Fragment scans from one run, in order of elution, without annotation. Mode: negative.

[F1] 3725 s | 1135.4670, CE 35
479.293|100,878.698|83,1101.403|73,1041.502|72,524.370|64,568.464|61,802.216|52,877.404|42,1074.188|37,557.112|32
1118.360|23,701.616|20,1119.796|15,421.362|8

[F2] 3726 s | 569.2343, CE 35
311.192|100,310.163|38,309.168|28,275.124|13,257.036|11,293.106|6,551.230|6,276.123|4,258.042|4,277.119|4

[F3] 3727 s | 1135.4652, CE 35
1118.568|100,859.248|90,568.754|83,1100.770|78,864.174|59,602.356|58,1074.484|47,982.377|32,877.344|30,814.968|23
826.371|22,878.525|19,672.468|18,1090.345|16,860.176|12

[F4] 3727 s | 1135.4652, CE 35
835.446|100,1092.446|89,756.306|62,815.503|52,877.099|46,844.406|25,878.653|24,834.564|23,603.240|20,827.524|18
1007.101|18,1030.407|13,1093.557|13,843.539|12,537.324|10,1013.585|8,401.046|8

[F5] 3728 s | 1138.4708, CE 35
570.557|100,880.401|32,896.475|25,812.628|16,527.104|13,577.143|13,749.754|13,766.196|12,828.354|12,879.375|11
615.108|8,836.122|7,1040.673|7,1094.788|5

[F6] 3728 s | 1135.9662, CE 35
877.673|100,567.708|63

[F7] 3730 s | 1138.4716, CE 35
880.198|100

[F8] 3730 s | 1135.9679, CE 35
877.424|100,825.261|51,515.627|34,876.609|26,833.620|10,505.569|10,1091.642|9

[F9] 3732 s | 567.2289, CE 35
309.102|100,257.124|11,275.224|9,291.155|6

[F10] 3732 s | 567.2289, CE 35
309.091|100,310.090|28,275.126|14,257.032|13,549.276|9,550.380|6,291.051|6,276.076|5

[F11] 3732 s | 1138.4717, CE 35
567.474|100,749.635|86,879.679|81,1119.678|77,878.208|58,1108.497|54,1050.798|54,1120.307|39,1077.966|35,877.547|27
570.475|22,1086.180|17

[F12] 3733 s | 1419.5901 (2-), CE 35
1420.779|100

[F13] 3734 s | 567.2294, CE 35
309.141|100,310.222|17,275.089|16,257.097|13,549.319|11,291.192|8,550.276|4

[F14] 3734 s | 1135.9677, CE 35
1091.237|100,877.462|87,567.225|60,833.495|23,549.685|22,859.764|12

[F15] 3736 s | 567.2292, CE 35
309.103|100,257.104|12,275.115|10,291.092|6

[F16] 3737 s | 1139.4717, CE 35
449.269|100,568.539|83,880.167|54,879.489|28

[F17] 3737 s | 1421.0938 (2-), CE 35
1284.372|100

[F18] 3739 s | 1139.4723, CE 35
571.158|100,953.704|49,881.396|45,705.610|43,1009.668|35,933.274|22,879.671|20,742.341|15

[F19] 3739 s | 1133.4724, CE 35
570.334|100

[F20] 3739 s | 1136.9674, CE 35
1092.057|100,825.996|68,878.052|67,860.462|62,1118.016|43,1100.759|41,756.644|36,534.312|35,528.972|30,877.274|29
859.306|28,549.409|25,1048.860|22,815.424|19,833.907|18,834.617|14,1074.002|10,730.171|10

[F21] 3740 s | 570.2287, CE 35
311.124|100,312.204|43,310.167|26,309.195|19,275.127|17,257.074|13,552.328|9,258.077|8,551.298|8,293.189|7
276.090|6,294.238|6,277.291|5

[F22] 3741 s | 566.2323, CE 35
471.539|100,256.204|31,549.765|13

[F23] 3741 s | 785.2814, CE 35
767.435|100,509.181|88,491.303|48,766.508|27,421.258|20,751.349|20,490.273|19,733.476|19,508.200|17,655.476|17
257.092|16,379.286|16,447.216|13,475.179|13,457.190|12,275.165|10,327.142|8,473.225|8,465.398|8,543.257|8
749.420|7,689.332|6,387.305|6,621.324|6,290.935|6,309.282|6,446.209|6,567.321|5,654.745|5,429.236|5
395.364|5,732.699|5,345.196|5,369.065|5,412.989|5,741.422|5

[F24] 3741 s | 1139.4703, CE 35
1121.168|100,1041.997|33,991.493|30,1016.635|16

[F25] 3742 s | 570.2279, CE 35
311.083|100,312.205|59,310.171|27,275.117|14,309.051|13,257.123|9,552.381|8,276.240|7,293.138|6,551.335|6
294.215|5,277.203|5,258.171|5

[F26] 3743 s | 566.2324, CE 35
308.555|100,274.142|13

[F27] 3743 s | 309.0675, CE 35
275.071|100,257.097|86,291.066|69,160.931|12,129.030|10,144.992|9,181.077|9,213.193|7,178.968|7

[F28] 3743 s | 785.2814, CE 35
767.390|100,509.315|87,491.270|65,508.282|30,766.346|24,655.521|17,457.358|16,447.352|15,473.257|12,750.841|12
421.230|12,379.215|11,490.078|11,475.309|11,751.486|11,387.118|10,733.336|10,257.176|8,741.458|8,533.140|8
327.113|7,689.414|7,465.361|7,543.397|7,446.741|6,732.425|6,439.311|6,413.359|5,621.464|5,291.150|5
275.094|5,567.246|5,654.629|5,369.255|4

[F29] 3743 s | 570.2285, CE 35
311.097|100,312.218|46,310.261|24,309.149|18,275.159|11,256.989|10,552.293|7,276.241|7,551.472|6,293.120|5

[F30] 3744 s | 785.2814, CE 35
767.302|100,509.252|88,491.221|58,768.314|33,421.172|19,655.353|19,751.389|17,733.313|16,379.193|15,257.157|14
447.271|14,457.364|12,510.335|10,475.236|10,543.206|9,327.157|8,492.266|8,473.228|7,413.309|7,508.410|7
465.158|7,734.378|6,752.444|6,567.166|5,387.204|5,309.227|5,656.440|5,741.379|5,275.188|5,345.348|5
533.220|5,429.214|4

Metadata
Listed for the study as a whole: Petroselinum crispum, blank sample
MS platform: LTQ-FT (Thermo Fisher Scientific)
Sample: cultivar: Paramount; tissue: root; treatment: cultivation shelf grown, 15N labeled; organism: Petroselinum crispum
Project: LC-MS analysis of parsley
